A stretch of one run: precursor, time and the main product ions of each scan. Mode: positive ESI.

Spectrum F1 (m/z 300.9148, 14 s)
| m/z | rel. int. |
|---|---|
| 58.0659 | 8 |
| 84.9602 | 14 |
| 85.0656 | 5 |
| 101.0713 | 4 |
| 102.0924 | 25 |
| 123.1185 | 8 |
| 140.1451 | 9 |
| 145.0516 | 29 |
| 162.0785 | 29 |
| 179.8101 | 5 |
| 202.1075 | 100 |
| 222.9441 | 7 |
| 232.9306 | 6 |
| 237.9107 | 16 |
| 254.9434 | 6 |
| 260.9356 | 11 |
| 278.9027 | 17 |
| 299.2407 | 5 |
| 300.9190 | 7 |

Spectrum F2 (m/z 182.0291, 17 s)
| m/z | rel. int. |
|---|---|
| 56.9426 | 3 |
| 58.9608 | 11 |
| 72.9373 | 12 |
| 80.9452 | 2 |
| 90.9476 | 8 |
| 97.9685 | 2 |
| 99.9870 | 7 |
| 113.9637 | 95 |
| 116.9661 | 12 |
| 117.9975 | 8 |
| 123.0804 | 3 |
| 130.9820 | 16 |
| 131.9743 | 48 |
| 141.9586 | 22 |
| 144.9976 | 13 |
| 156.9976 | 6 |
| 158.0171 | 5 |
| 159.0130 | 100 |
| 159.9690 | 26 |
| 160.0136 | 11 |
| 161.0093 | 4 |
| 175.0076 | 2 |

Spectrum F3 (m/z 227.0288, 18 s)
| m/z | rel. int. |
|---|---|
| 58.9609 | 50 |
| 64.9781 | 3 |
| 84.9603 | 4 |
| 85.0659 | 3 |
| 99.9869 | 100 |
| 100.9486 | 27 |
| 117.9976 | 97 |
| 118.9605 | 3 |
| 119.0021 | 3 |
| 128.9518 | 4 |
| 136.0083 | 29 |
| 137.0047 | 3 |
| 141.0137 | 22 |
| 141.9768 | 4 |
| 159.0252 | 5 |
| 163.9420 | 4 |
| 190.9979 | 3 |
| 203.9402 | 6 |
| 205.0145 | 9 |
| 208.9451 | 4 |
| 210.1153 | 3 |
| 214.0153 | 4 |

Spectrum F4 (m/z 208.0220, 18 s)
| m/z | rel. int. |
|---|---|
| 58.9609 | 73 |
| 84.9597 | 50 |
| 99.9870 | 95 |
| 100.9486 | 45 |
| 102.9711 | 10 |
| 117.9976 | 100 |
| 118.9604 | 10 |
| 125.9871 | 5 |
| 134.0978 | 4 |
| 136.0080 | 32 |
| 143.9969 | 20 |
| 144.9991 | 5 |
| 145.9679 | 5 |
| 150.9378 | 11 |
| 163.9767 | 18 |
| 164.1071 | 25 |
| 165.0083 | 6 |
| 168.9459 | 34 |
| 184.9717 | 6 |
| 186.9678 | 15 |
| 186.9946 | 5 |
| 203.9408 | 6 |

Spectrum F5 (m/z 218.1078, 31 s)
| m/z | rel. int. |
|---|---|
| 73.0290 | 2 |
| 90.9480 | 2 |
| 128.9516 | 2 |
| 142.1236 | 2 |
| 154.9433 | 2 |
| 158.0823 | 3 |
| 172.9541 | 13 |
| 176.9347 | 2 |
| 176.9745 | 6 |
| 177.9694 | 3 |
| 190.9547 | 3 |
| 190.9669 | 2 |
| 194.9437 | 100 |
| 194.9832 | 2 |
| 195.9435 | 18 |
| 196.9432 | 18 |
| 200.1282 | 47 |
| 200.9945 | 2 |
| 201.1339 | 6 |
| 212.9572 | 7 |
| 214.9542 | 2 |
| 218.1080 | 38 |

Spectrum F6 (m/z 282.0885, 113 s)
| m/z | rel. int. |
|---|---|
| 68.0497 | 4 |
| 92.0493 | 15 |
| 93.0524 | 4 |
| 108.0442 | 29 |
| 109.0477 | 8 |
| 110.0596 | 3 |
| 122.0712 | 5 |
| 124.0869 | 66 |
| 125.0906 | 18 |
| 126.0941 | 3 |
| 156.0111 | 3 |
| 157.0146 | 6 |
| 158.0064 | 44 |
| 159.0100 | 10 |
| 176.0169 | 3 |
| 204.0435 | 6 |
| 205.0468 | 14 |
| 206.0387 | 100 |
| 207.0424 | 23 |
| 213.1132 | 7 |
| 214.1167 | 3 |
| 282.0889 | 38 |

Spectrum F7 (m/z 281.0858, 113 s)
| m/z | rel. int. |
|---|---|
| 68.0497 | 3 |
| 92.0493 | 24 |
| 93.0524 | 9 |
| 94.0653 | 2 |
| 108.0442 | 39 |
| 109.0476 | 16 |
| 110.0598 | 3 |
| 122.0711 | 6 |
| 124.0869 | 82 |
| 125.0905 | 35 |
| 156.0112 | 27 |
| 157.0146 | 28 |
| 158.0065 | 41 |
| 159.0098 | 3 |
| 176.0177 | 3 |
| 204.0436 | 61 |
| 205.0467 | 67 |
| 206.0388 | 100 |
| 207.0426 | 9 |
| 213.1134 | 7 |
| 214.1164 | 9 |
| 281.0861 | 83 |

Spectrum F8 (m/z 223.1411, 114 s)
| m/z | rel. int. |
|---|---|
| 73.0294 | 1 |
| 84.9601 | 1 |
| 113.9635 | 6 |
| 115.0877 | 1 |
| 119.0502 | 1 |
| 131.9757 | 1 |
| 137.9651 | 1 |
| 141.9602 | 4 |
| 155.9744 | 13 |
| 156.9837 | 4 |
| 159.9687 | 5 |
| 174.9942 | 2 |
| 176.9806 | 14 |
| 177.9562 | 8 |
| 177.9814 | 1 |
| 178.9594 | 1 |
| 181.9869 | 1 |
| 194.9939 | 4 |
| 199.9966 | 14 |
| 200.9722 | 9 |
| 201.9755 | 1 |
| 223.1414 | 100 |

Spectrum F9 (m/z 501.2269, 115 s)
| m/z | rel. int. |
|---|---|
| 164.9617 | 1 |
| 223.1414 | 100 |
| 224.1449 | 15 |
| 301.0400 | 2 |
| 301.0718 | 50 |
| 302.0801 | 8 |
| 452.4626 | 1 |

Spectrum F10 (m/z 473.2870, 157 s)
| m/z | rel. int. |
|---|---|
| 52.9370 | 6 |
| 60.0352 | 5 |
| 107.0864 | 32 |
| 125.0961 | 85 |
| 162.0775 | 10 |
| 202.1101 | 43 |
| 208.9163 | 7 |
| 281.1132 | 7 |
| 326.2012 | 28 |
| 327.3310 | 9 |
| 373.1965 | 85 |
| 473.2847 | 100 |

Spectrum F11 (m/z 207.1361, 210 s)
| m/z | rel. int. |
|---|---|
| 84.9597 | 100 |
| 102.9702 | 22 |
| 115.9641 | 2 |
| 120.9809 | 9 |
| 125.9862 | 16 |
| 138.9930 | 1 |
| 143.9968 | 43 |
| 145.0020 | 1 |
| 162.0073 | 5 |
| 167.0125 | 2 |
| 184.9687 | 2 |
| 185.9299 | 2 |
| 203.9379 | 3 |
| 207.1389 | 3 |

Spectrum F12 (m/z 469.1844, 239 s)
| m/z | rel. int. |
|---|---|
| 64.9652 | 5 |
| 91.0400 | 6 |
| 133.0663 | 14 |
| 151.1150 | 7 |
| 178.7873 | 7 |
| 268.8730 | 6 |
| 469.1829 | 100 |

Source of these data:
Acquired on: Q Exactive
Sample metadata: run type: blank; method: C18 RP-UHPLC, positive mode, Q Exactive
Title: ONR HumanStudy
Keywords: Sleep
